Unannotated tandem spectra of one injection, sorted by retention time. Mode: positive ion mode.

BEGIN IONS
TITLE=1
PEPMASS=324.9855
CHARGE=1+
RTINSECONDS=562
307.214 100
306.316 52
266.955 25
265.115 23
293.228 22
153.082 20
251.103 19
263.988 15
296.853 12
282.322 11
253.129 11
208.840 9
199.210 9
221.060 8
192.220 8
205.110 8
250.149 8
237.134 8
289.356 7
181.158 7
136.945 7
239.223 7
283.307 7
155.051 7
193.066 7
263.198 7
83.090 6
165.056 6
END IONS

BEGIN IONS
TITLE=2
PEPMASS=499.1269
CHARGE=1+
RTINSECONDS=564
499.125 100
482.326 16
480.395 2
481.391 1
439.373 1
453.322 1
464.387 1
441.183 1
363.390 1
295.298 1
327.026 1
END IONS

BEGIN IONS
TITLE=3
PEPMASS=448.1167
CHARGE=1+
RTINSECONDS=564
344.015 100
362.026 72
343.015 40
149.045 34
361.025 32
342.017 26
360.029 13
151.041 13
147.066 10
150.043 9
327.984 8
432.085 6
326.984 5
225.046 5
226.042 4
209.029 4
148.064 4
227.040 3
359.028 3
228.040 3
167.054 2
328.836 2
374.431 2
345.991 2
END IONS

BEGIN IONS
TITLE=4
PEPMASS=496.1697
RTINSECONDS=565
478.214 100
479.419 19
184.066 16
341.242 9
104.136 8
325.298 6
460.309 5
357.223 5
408.304 5
308.988 4
283.235 4
468.203 3
420.160 3
447.200 3
488.019 3
463.971 2
461.343 2
371.362 2
411.036 2
396.248 2
END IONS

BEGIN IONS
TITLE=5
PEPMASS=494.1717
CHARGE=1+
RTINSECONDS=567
476.483 100
477.313 38
475.489 27
459.429 25
409.245 18
450.812 17
448.468 12
485.309 11
436.517 11
478.791 10
251.261 8
434.298 7
381.094 7
418.279 6
326.098 6
314.258 5
345.068 5
445.232 4
148.167 4
115.067 4
136.823 4
275.003 4
283.212 3
376.694 3
296.185 3
355.283 3
401.681 2
324.325 2
END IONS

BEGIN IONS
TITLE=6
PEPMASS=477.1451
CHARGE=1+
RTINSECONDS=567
459.359 100
441.381 39
460.218 17
458.651 14
417.350 12
419.451 9
373.152 9
403.279 9
445.276 8
431.250 8
329.216 7
421.300 7
357.367 5
321.058 5
333.365 5
444.673 4
181.100 4
397.326 4
344.971 4
434.373 4
433.117 3
269.165 3
415.188 3
253.194 3
209.044 3
407.310 3
426.336 3
446.358 3
END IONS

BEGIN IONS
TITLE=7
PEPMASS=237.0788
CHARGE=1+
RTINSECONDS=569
219.249 100
104.125 56
179.083 15
205.176 15
105.009 10
149.187 9
191.198 8
123.105 6
201.161 6
180.931 6
113.044 6
163.152 5
139.137 5
109.122 4
145.082 3
153.172 3
133.089 3
135.150 2
111.093 2
171.118 2
171.833 2
162.099 2
161.100 2
END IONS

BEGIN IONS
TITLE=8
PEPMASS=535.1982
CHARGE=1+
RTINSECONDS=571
526.734 100
517.383 92
516.408 29
499.307 22
475.207 22
485.309 19
414.783 18
503.168 14
498.424 14
527.352 14
467.376 9
477.221 9
457.325 9
518.491 8
327.277 6
377.336 6
488.787 6
461.129 5
371.130 5
255.139 5
375.223 5
391.233 5
405.304 5
357.071 4
447.331 4
263.106 4
431.015 4
459.216 4
END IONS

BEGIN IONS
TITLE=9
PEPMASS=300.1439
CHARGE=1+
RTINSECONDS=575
300.141 100
282.216 63
283.287 47
240.265 38
168.142 16
205.240 14
255.252 11
143.034 9
160.117 8
258.133 7
164.984 6
247.186 6
270.784 5
132.119 5
256.026 5
216.755 4
100.124 4
97.951 4
182.119 4
225.108 3
180.945 2
257.218 2
137.147 2
228.112 2
154.010 2
143.917 2
220.926 2
END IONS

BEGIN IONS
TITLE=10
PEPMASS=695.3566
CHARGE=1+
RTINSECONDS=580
677.359 100
635.261 43
637.336 40
597.384 34
610.938 32
453.248 31
609.991 28
676.636 25
559.134 22
639.238 21
457.001 20
678.388 20
651.175 20
607.408 19
471.220 17
686.037 16
636.505 15
659.268 14
462.227 12
451.200 12
523.414 12
455.188 11
575.348 11
193.043 11
262.137 10
661.322 10
358.134 10
417.433 10
END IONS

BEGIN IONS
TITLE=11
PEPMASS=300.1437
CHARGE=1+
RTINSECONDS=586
283.273 100
212.254 21
240.165 19
196.242 16
114.150 14
242.122 12
169.197 11
222.284 9
268.330 8
214.178 6
183.225 6
168.213 5
236.247 5
258.213 4
243.037 4
180.093 4
245.254 4
96.074 4
80.911 3
140.021 3
265.197 3
108.992 2
215.996 2
END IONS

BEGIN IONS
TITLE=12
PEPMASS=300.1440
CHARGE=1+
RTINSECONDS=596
283.113 100
281.999 67
237.188 29
259.107 28
240.054 25
241.066 21
284.134 20
264.175 16
219.033 14
254.136 11
226.184 10
101.103 9
245.043 8
246.264 7
179.076 6
110.993 6
223.153 6
265.277 5
193.194 4
194.140 4
167.978 4
153.191 3
164.106 3
208.972 3
98.103 2
255.066 2
210.115 2
END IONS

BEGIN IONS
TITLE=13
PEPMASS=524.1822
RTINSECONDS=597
184.073 100
104.107 46
429.088 18
506.360 16
341.017 8
359.028 6
258.110 2
163.060 2
341.304 2
END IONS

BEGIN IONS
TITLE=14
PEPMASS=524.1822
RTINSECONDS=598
475.067 100
506.305 91
183.988 24
428.960 14
474.410 11
505.515 4
507.378 3
END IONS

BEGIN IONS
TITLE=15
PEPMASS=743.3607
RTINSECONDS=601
725.506 100
658.293 83
685.447 76
726.421 75
683.255 68
708.345 61
645.370 58
607.126 56
616.093 44
430.852 42
659.105 40
184.017 39
684.465 32
614.844 32
623.227 30
707.157 30
640.086 29
311.199 28
451.277 28
399.201 25
595.128 22
511.418 20
670.591 19
558.655 19
571.314 17
425.237 17
669.431 17
544.300 16
END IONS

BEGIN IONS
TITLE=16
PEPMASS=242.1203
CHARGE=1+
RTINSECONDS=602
224.091 100
225.163 85
182.135 36
206.800 31
183.085 28
200.018 18
126.152 17
155.188 16
189.163 16
180.995 15
200.994 14
183.811 12
169.148 11
154.161 11
196.817 9
122.067 9
156.121 9
214.230 9
125.064 7
225.802 7
122.922 7
199.146 6
110.103 6
164.077 6
195.194 6
186.088 5
81.000 4
114.017 4
END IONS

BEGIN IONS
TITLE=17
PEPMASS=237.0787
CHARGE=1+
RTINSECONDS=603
219.256 100
149.111 21
201.015 19
97.084 9
121.116 6
104.912 4
172.182 4
209.153 3
END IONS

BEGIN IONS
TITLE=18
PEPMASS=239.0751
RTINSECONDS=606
133.052 100
180.099 51
210.069 50
181.109 47
221.136 46
179.145 29
182.192 20
73.006 11
104.968 10
195.208 9
111.041 9
165.114 5
223.160 4
END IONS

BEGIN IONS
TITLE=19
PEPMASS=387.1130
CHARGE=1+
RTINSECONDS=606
162.992 100
165.015 62
163.990 28
181.014 7
282.998 7
183.075 4
END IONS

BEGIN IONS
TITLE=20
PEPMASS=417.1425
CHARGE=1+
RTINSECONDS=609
346.974 100
328.963 78
357.145 27
344.976 21
326.966 19
345.977 12
327.967 10
399.336 8
387.288 7
319.260 7
105.010 7
255.122 6
334.045 5
223.817 5
148.021 5
223.892 5
132.048 5
END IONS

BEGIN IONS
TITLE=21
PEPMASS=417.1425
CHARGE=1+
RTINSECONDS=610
329.007 100
399.331 96
358.956 31
357.080 30
347.162 25
385.330 22
398.250 21
343.180 20
326.939 20
400.160 19
330.043 16
381.391 16
313.073 15
255.099 14
297.150 14
401.148 13
345.176 12
328.007 12
269.046 11
277.158 11
333.289 11
285.277 10
183.146 10
149.029 9
305.191 9
303.276 9
291.358 9
348.092 9
END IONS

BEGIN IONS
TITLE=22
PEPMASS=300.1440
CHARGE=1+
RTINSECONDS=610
283.226 100
282.245 35
237.163 20
210.088 18
197.163 16
236.173 16
258.013 16
153.087 13
167.882 12
240.140 11
291.793 11
280.162 10
255.118 10
209.197 7
172.151 6
265.186 5
241.129 5
245.105 5
112.012 5
170.062 4
226.111 4
254.030 4
200.178 3
286.272 3
207.132 3
152.026 3
223.061 3
161.110 2
END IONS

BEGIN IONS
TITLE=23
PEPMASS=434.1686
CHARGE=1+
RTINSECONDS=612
385.082 100
237.048 27
417.121 19
416.481 8
415.226 2
END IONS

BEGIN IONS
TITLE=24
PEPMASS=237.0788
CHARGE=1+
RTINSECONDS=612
219.115 100
179.086 22
135.167 18
118.952 16
99.027 13
195.183 13
139.056 8
177.173 7
196.146 4
158.936 4
95.093 4
122.936 3
172.063 3
166.093 3
137.114 2
97.023 2
END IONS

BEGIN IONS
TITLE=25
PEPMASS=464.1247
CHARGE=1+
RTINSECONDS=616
109.101 100
413.340 89
123.117 75
414.343 59
95.085 54
171.137 48
328.829 43
344.138 41
209.154 38
244.258 38
439.357 36
213.173 36
316.929 35
355.772 33
END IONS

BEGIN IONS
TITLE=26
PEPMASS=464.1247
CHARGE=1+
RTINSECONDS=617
446.383 100
445.367 87
447.234 43
427.473 22
404.243 15
413.322 14
432.374 13
428.408 12
405.187 11
401.260 10
339.224 9
431.363 9
239.146 8
418.407 7
453.130 7
429.268 6
403.343 6
321.385 6
343.234 6
417.398 6
376.301 6
379.076 6
414.338 5
109.123 5
456.310 5
423.347 5
275.233 5
209.262 5
END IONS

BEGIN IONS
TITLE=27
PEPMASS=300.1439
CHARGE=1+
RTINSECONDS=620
283.171 100
282.117 76
265.223 34
254.116 32
196.865 26
242.161 24
140.110 23
255.222 17
112.111 15
144.109 14
240.102 14
136.913 13
98.108 13
258.209 11
245.053 11
142.094 10
258.950 10
268.100 10
164.910 9
198.964 9
168.096 7
264.106 6
123.104 6
283.961 6
124.101 6
170.059 5
155.091 5
202.135 5
END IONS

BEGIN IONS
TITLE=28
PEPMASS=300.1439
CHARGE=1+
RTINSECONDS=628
283.205 100
282.085 39
257.295 33
200.035 26
227.095 24
99.118 21
225.081 15
283.906 15
254.302 15
240.167 14
209.106 13
245.122 12
212.255 12
204.197 12
165.054 11
265.963 11
205.096 11
268.046 9
162.096 9
147.979 9
151.978 8
210.773 7
80.887 7
259.192 6
135.973 6
114.018 5
258.139 4
202.110 4
END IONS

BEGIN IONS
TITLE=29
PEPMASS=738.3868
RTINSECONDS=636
721.524 100
548.221 91
720.586 74
653.388 61
680.447 58
679.449 42
678.478 37
706.643 26
719.801 26
419.343 26
652.717 25
184.005 23
640.439 22
418.408 20
703.408 20
577.490 18
465.323 16
695.604 16
702.403 16
277.245 15
651.552 15
664.497 14
648.399 14
293.177 13
552.511 13
579.190 13
617.547 13
367.336 12
END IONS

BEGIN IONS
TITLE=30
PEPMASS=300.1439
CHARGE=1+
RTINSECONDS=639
283.217 100
254.116 19
272.179 15
203.181 9
240.126 8
243.082 7
123.021 7
256.182 6
265.228 6
236.149 5
176.117 4
126.162 4
226.264 4
242.070 3
266.230 3
257.069 3
207.108 3
154.121 3
198.177 3
106.044 3
268.253 2
160.087 2
197.143 2
END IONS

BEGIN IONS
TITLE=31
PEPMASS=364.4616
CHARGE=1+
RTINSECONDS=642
347.112 100
346.146 57
305.205 26
251.066 25
277.210 20
304.216 20
306.104 17
323.097 15
307.055 15
289.975 13
308.150 11
329.222 11
348.110 9
161.017 9
267.244 9
287.119 8
234.832 8
321.134 7
208.148 7
302.022 7
303.158 7
108.999 6
255.032 6
225.121 6
293.141 6
263.270 6
319.189 5
131.041 5
END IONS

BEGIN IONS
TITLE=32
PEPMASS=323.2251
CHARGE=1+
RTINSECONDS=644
305.133 100
262.851 35
235.092 20
209.117 13
277.215 12
265.143 11
123.093 10
287.183 9
137.042 8
211.081 7
217.131 7
193.125 7
281.067 6
249.182 6
290.977 6
244.886 5
151.133 4
195.095 4
294.300 4
155.066 4
223.114 4
109.061 4
279.047 4
221.071 4
206.998 4
306.026 4
165.084 4
95.111 4
END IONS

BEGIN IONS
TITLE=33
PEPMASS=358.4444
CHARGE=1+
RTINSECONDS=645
358.445 100
288.005 3
287.007 2
138.995 2
296.862 2
214.089 2
278.853 1
145.103 1
209.079 1
286.009 1
284.116 1
186.113 1
102.090 1
153.184 1
206.948 1
178.967 1
137.829 1
321.686 1
90.027 1
251.028 1
END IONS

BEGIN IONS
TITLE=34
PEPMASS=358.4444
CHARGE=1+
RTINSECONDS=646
341.160 100
340.121 90
271.201 46
270.094 45
123.015 29
226.146 28
285.138 24
342.022 23
267.971 22
197.089 19
313.185 17
323.064 16
266.309 16
209.006 15
262.957 15
299.117 15
113.130 14
211.073 14
316.012 14
315.175 14
298.089 12
267.059 11
210.192 11
137.020 11
301.064 11
291.081 10
227.184 10
244.172 9
END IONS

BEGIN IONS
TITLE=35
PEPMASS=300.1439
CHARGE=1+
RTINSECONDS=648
283.190 100
282.169 43
256.264 25
242.028 17
254.267 15
223.170 13
207.182 12
110.082 11
179.082 10
125.025 10
186.105 9
97.048 9
167.827 9
227.120 9
152.074 8
239.281 7
161.188 7
135.936 7
182.207 7
245.107 7
198.168 7
247.167 6
236.180 6
179.954 6
98.069 5
103.028 4
114.073 4
154.112 4
END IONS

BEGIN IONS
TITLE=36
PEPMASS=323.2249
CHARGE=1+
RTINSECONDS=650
305.213 100
263.153 32
209.068 22
262.188 14
265.188 14
287.271 11
291.199 10
295.202 10
249.183 9
179.093 9
277.217 9
175.201 7
279.234 7
193.060 7
306.256 7
281.204 6
137.051 6
195.119 6
123.115 6
155.113 6
223.113 5
235.125 5
261.255 5
206.040 5
253.048 4
112.872 4
183.039 4
197.193 4
END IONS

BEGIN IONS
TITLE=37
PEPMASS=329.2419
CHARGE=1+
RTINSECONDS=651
311.184 100
312.306 89
268.201 62
255.176 62
252.841 32
183.098 30
269.161 26
137.021 25
197.059 23
283.201 22
187.057 20
186.086 17
181.051 15
250.901 13
310.189 13
155.013 10
122.936 9
271.072 8
219.218 8
293.156 8
294.153 7
163.120 6
138.020 6
195.093 6
227.121 6
206.133 6
241.001 5
175.017 5
END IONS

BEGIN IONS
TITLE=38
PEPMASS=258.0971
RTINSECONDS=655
241.088 100
239.985 32
197.891 15
223.201 14
216.045 13
213.038 9
172.180 7
121.026 7
242.004 7
214.260 6
71.086 5
198.777 4
212.141 4
80.922 4
185.158 4
243.099 3
190.170 3
189.025 3
168.091 3
217.079 2
181.165 2
END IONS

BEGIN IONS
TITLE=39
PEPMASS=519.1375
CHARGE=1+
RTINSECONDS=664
281.051 100
299.062 64
149.045 56
415.037 34
344.977 26
326.966 23
147.066 20
221.084 16
341.017 14
167.055 10
359.028 9
223.063 8
274.174 3
282.876 3
309.089 3
478.253 3
119.862 3
319.783 3
408.737 3
333.933 3
498.426 3
123.017 3
99.932 2
176.874 2
110.841 2
END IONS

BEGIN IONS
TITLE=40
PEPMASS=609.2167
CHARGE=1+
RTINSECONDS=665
591.357 100
592.379 71
590.556 60
549.123 58
523.833 40
551.269 31
552.245 31
553.320 28
309.183 25
472.940 23
465.360 21
306.978 19
550.287 17
580.516 17
463.277 16
435.180 16
573.481 16
431.108 14
279.169 14
562.950 14
525.146 14
534.790 13
414.854 12
331.110 12
479.336 12
533.338 11
575.419 11
395.192 11
END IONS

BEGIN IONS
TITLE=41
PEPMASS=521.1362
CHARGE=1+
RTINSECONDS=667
505.010 100
283.030 23
281.036 18
282.100 10
301.009 7
298.921 4
503.415 3
299.988 3
END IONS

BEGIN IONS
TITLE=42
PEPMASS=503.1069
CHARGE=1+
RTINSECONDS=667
280.995 100
414.952 33
298.956 18
340.957 12
221.042 11
358.949 3
END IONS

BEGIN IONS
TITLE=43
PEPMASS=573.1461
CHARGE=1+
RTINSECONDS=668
524.097 100
374.157 18
555.568 17
564.004 14
523.220 14
376.046 11
375.139 11
373.253 7
522.229 5
301.205 4
293.329 3
508.131 3
554.395 3
541.633 3
END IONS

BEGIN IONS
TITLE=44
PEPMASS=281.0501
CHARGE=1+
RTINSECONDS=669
263.150 100
207.096 87
239.148 32
193.151 19
245.159 17
267.007 16
262.238 15
221.154 15
206.181 15
191.026 12
264.724 11
137.824 10
167.055 7
146.084 7
150.937 6
111.093 6
135.055 5
205.196 5
187.007 4
180.877 4
121.050 4
150.047 4
197.920 4
185.151 4
236.265 3
132.978 3
123.043 3
207.982 3
END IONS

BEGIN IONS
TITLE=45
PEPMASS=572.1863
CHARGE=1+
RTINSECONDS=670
523.104 100
375.084 16
373.169 14
563.147 13
374.100 11
521.908 7
564.219 4
554.570 4
507.171 2
371.146 2
END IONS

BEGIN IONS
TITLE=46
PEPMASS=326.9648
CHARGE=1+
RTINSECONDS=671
326.965 100
215.070 4
311.940 1
137.024 1
105.034 1
END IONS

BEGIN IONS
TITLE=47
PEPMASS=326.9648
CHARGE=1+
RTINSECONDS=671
309.335 100
267.152 94
251.137 91
215.145 53
299.074 45
113.118 38
283.354 35
308.253 34
133.091 29
123.144 26
154.874 25
177.109 21
310.336 20
138.950 19
182.792 19
234.296 18
239.297 17
197.180 17
253.218 17
281.333 16
235.262 15
137.111 15
284.264 15
271.149 13
226.875 13
181.093 13
237.109 13
136.061 13
END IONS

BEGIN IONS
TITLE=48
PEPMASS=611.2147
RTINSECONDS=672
594.516 100
593.465 85
592.662 82
354.966 79
553.321 78
580.525 68
356.007 59
525.917 56
522.890 49
167.018 41
451.286 37
516.168 33
429.223 33
545.449 31
572.948 30
461.251 29
476.080 29
409.961 27
575.348 25
280.959 25
497.252 24
383.099 24
560.434 23
297.252 22
449.333 22
393.196 21
524.573 21
372.851 20
END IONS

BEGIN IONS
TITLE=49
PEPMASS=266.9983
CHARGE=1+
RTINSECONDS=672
266.999 100
145.104 7
250.967 4
129.073 3
122.060 3
183.091 2
258.120 1
245.840 1
243.129 1
125.906 1
94.938 1
213.246 1
131.093 1
97.108 1
END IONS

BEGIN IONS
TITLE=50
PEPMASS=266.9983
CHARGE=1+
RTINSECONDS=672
249.145 100
208.836 44
176.079 34
169.043 29
225.219 27
145.164 13
181.222 13
231.058 13
203.124 13
221.139 13
129.002 11
137.171 10
122.998 10
177.062 8
183.198 8
207.103 8
248.233 7
168.054 6
130.045 6
250.205 6
234.978 5
171.018 5
73.103 5
154.979 5
237.208 5
179.201 5
151.936 5
189.143 4
END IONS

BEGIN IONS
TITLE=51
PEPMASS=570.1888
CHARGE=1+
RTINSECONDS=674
521.069 100
373.080 20
371.119 12
519.829 9
372.089 5
505.280 3
553.433 3
162.910 2
552.643 2
END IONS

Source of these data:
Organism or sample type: Homo sapiens
Acquired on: LTQ Velos ETD
Method: LC-MS/MS lipidomics positive mode
Clinical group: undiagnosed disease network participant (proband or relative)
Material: blood plasma
Data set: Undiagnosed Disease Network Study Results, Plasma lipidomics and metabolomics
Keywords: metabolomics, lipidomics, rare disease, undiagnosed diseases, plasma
